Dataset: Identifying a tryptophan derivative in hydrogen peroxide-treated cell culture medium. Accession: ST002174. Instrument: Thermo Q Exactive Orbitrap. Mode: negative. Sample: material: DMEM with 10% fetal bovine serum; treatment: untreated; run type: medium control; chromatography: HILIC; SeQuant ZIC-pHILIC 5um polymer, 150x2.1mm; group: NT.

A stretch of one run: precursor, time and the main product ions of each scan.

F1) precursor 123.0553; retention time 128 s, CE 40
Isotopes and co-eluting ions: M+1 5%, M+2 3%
55.6979|51
68.7070|65
80.5476|59
80.7742|51
81.0448|100
123.0555|84

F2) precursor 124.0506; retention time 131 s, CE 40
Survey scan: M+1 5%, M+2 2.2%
51.3083|100
52.9703|72
68.8597|58
69.8353|80
104.7329|69
115.4428|86
124.0498|71

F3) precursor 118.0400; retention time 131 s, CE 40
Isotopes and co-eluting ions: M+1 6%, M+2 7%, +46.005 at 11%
53.0031|90
76.8154|96
89.4497|100
100.5649|94

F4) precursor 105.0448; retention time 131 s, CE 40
64.0182|22
88.3846|29
96.3486|23
101.5082|21
105.0447|100

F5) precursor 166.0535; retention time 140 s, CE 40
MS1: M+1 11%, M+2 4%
52.4961|9
69.6361|11
78.6215|10
79.9561|71
166.0533|100

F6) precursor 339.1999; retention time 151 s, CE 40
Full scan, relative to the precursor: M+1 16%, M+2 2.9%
69.9705|15
110.0018|13
140.1500|13
177.1353|14
188.8457|14
216.8317|100
226.2753|16

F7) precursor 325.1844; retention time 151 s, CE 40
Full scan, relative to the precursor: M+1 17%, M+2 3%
64.0874|19
109.9482|16
217.0368|37
217.0621|100
226.2752|19

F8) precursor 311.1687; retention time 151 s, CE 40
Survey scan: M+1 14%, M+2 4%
84.7204|15
91.8648|15
157.1281|17
217.5349|100

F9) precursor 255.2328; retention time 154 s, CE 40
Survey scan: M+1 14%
59.5576|16
66.2712|16
66.3642|17
69.8357|20
84.2730|17
93.8261|21
123.7728|19
128.8387|18
218.1256|100

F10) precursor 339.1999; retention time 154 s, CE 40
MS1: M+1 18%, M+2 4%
61.3443|19
79.8816|21
171.5873|22
175.5363|20
205.9047|23
215.5845|22
216.6051|78
216.6322|100

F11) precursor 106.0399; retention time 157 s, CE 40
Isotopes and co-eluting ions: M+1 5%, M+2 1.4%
53.9157|2
64.0180|18
65.0134|21
84.9804|2
106.0400|100

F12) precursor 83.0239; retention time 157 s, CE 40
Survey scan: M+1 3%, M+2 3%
50.1711|22
83.0239|100

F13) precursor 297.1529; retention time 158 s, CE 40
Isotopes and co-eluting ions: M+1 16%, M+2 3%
62.6809|10
76.2470|10
216.8271|100
297.1532|31

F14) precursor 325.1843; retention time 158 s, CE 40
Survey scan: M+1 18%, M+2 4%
56.9538|17
58.9010|15
93.9033|21
159.1768|17
216.8023|29
216.8280|100

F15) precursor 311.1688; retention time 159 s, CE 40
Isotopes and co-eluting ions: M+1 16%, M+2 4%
57.9423|31
66.0148|34
103.9011|32
123.9004|33
218.1019|93
218.1279|100
226.2778|38
250.9766|33

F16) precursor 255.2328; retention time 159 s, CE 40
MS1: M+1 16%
61.4560|22
78.1586|21
92.8032|18
153.8472|20
182.6487|23
187.0008|26
217.6082|41
217.6330|100

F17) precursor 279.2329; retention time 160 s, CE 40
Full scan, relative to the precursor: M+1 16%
54.0539|68
122.9667|66
187.0027|100
226.2679|93

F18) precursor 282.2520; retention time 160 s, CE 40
52.0517|21
61.9062|21
73.0998|22
144.0361|23
152.0469|19
218.8684|100
279.3506|23

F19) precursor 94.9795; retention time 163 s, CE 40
50.6104|3
54.3353|4
68.5060|3
69.8391|4
76.9689|100
94.9795|56

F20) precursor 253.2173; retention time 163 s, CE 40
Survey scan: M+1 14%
133.8859|94
152.0617|82
157.1345|100
187.0060|100
247.8863|77

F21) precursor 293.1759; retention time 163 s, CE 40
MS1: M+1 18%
55.8100|16
63.3638|18
100.5610|19
133.2537|15
135.5486|17
147.0520|15
156.4809|17
187.0014|17
217.3678|100
226.2692|15

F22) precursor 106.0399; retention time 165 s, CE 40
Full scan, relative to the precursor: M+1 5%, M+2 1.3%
65.0133|100
66.0085|9

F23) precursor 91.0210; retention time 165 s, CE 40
50.0025|19
59.9663|17
74.9896|100
91.0216|7

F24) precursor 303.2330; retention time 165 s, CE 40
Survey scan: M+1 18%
51.6818|14
54.8346|16
69.8366|16
157.1272|21
187.4982|17
217.1803|100
226.2571|17
230.6823|20

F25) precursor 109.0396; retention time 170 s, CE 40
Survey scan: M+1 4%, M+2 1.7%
66.8983|8
67.0290|100
82.0287|18
109.0396|26

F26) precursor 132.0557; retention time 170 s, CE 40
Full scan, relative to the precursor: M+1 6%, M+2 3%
62.9630|24
64.9350|24
67.0291|84
81.0447|28
91.0292|100
105.0445|52
132.0554|89

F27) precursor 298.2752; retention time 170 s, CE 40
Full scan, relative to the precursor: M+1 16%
95.8906|15
209.2521|17
218.1118|100
226.2723|21

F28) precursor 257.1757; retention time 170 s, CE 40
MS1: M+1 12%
75.0358|29
103.1302|27
187.0053|45
219.8266|100
226.2654|33
241.2409|32

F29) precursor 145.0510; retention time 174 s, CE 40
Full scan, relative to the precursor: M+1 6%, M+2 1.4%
77.2743|39
84.5543|38
88.3867|48
100.5641|38
118.0402|100
119.1877|42
145.0510|47

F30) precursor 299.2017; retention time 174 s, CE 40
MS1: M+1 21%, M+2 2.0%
62.1615|12
64.4000|17
65.2580|13
71.3113|12
171.6090|14
199.7020|14
217.2607|100
275.3951|15

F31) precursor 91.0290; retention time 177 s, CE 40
50.0024|18
53.9851|7
59.9661|18
74.9896|100
75.9610|14
91.0289|29

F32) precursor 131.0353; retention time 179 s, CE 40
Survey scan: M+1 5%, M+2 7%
56.0587|14
65.0132|31
89.0134|54
131.0352|100

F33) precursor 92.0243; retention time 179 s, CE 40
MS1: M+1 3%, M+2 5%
65.0132|100
66.3582|21
74.8285|21
92.0241|39

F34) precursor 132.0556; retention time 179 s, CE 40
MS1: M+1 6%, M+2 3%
65.0134|100
106.0397|74

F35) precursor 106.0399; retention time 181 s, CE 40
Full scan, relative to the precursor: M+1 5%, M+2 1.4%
65.0133|100
66.0086|12

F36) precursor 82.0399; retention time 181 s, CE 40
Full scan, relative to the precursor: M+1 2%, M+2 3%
57.2439|100
68.4477|90
78.7256|77
82.0402|93

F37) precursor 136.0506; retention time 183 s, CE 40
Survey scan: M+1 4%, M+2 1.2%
56.5856|75
84.8002|77
94.3096|76
100.5634|100
104.4984|78

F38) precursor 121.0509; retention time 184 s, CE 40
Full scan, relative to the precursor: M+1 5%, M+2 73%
61.9554|77
71.0702|70
82.0061|75
121.0508|100

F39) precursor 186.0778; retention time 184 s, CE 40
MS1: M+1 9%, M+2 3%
51.2920|45
53.6813|42
60.9541|44
78.9407|41
88.3887|46
121.0510|100

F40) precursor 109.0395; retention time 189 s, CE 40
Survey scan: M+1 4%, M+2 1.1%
54.9951|99
64.9057|94
83.9836|100
84.8983|83

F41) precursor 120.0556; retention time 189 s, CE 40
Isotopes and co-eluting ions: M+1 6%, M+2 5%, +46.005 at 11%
52.6573|13
60.6371|13
88.3876|17
120.0554|100

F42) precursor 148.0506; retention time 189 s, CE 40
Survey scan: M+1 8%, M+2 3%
51.9598|89
52.3318|88
53.5394|78
56.6189|81
118.9558|100
132.9573|89

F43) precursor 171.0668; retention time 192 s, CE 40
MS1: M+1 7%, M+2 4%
65.0135|29
105.0446|31
133.8885|41
144.0557|63
171.0665|100

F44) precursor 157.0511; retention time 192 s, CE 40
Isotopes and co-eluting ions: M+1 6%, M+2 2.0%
65.0135|36
102.9690|26
115.0298|26
130.0400|100
147.8222|21
157.0512|86

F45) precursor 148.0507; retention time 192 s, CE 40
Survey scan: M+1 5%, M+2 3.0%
67.0290|100
108.0553|87
108.1347|60
135.1610|61

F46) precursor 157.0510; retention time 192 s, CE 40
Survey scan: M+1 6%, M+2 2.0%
59.9128|57
65.0135|100
100.9766|58
106.0398|58
118.0401|70
132.0554|95

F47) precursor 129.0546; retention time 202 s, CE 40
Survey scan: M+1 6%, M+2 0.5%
54.7057|69
54.8376|65
55.5064|82
69.8355|67
70.9053|74
82.8738|65
88.3858|71
111.8108|64
129.0539|100

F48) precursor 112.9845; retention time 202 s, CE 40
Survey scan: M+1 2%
51.9218|3
66.8994|4
68.9946|100
69.8016|3
88.3882|4
100.5638|4

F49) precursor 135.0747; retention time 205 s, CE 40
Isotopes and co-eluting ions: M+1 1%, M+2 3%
61.1902|98
64.3520|98
73.5095|100
93.3963|93

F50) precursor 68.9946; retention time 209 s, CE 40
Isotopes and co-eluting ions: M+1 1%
60.3562|14
60.8966|13
68.9946|100

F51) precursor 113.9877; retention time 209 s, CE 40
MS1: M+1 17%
68.9946|100
69.8364|8
69.9979|85
72.7567|7
110.9010|8

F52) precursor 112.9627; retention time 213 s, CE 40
68.9945|100

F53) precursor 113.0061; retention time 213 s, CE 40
68.9945|100

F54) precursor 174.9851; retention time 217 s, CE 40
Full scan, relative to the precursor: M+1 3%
50.0052|86
56.1319|84
56.5693|95
60.4108|79
69.8391|94
87.6920|86
157.1374|100

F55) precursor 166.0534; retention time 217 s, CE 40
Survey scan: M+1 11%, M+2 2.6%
54.0643|9
79.9562|66
133.8877|13
150.0587|8
166.0534|100

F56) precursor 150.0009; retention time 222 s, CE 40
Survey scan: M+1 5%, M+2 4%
68.9789|3
90.9430|3
133.8882|3
150.0010|100

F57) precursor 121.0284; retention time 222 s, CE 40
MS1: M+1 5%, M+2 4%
55.9443|8
59.9423|7
121.0283|100

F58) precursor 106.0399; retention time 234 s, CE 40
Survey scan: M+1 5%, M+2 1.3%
57.0661|4
61.9610|4
64.0181|21
65.0133|19
101.1012|4
106.0399|100

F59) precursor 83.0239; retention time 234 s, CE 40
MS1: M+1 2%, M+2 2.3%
68.5266|18
70.7791|18
76.1529|21
83.0240|100

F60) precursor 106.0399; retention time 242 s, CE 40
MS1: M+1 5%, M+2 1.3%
65.0133|100
66.0086|8
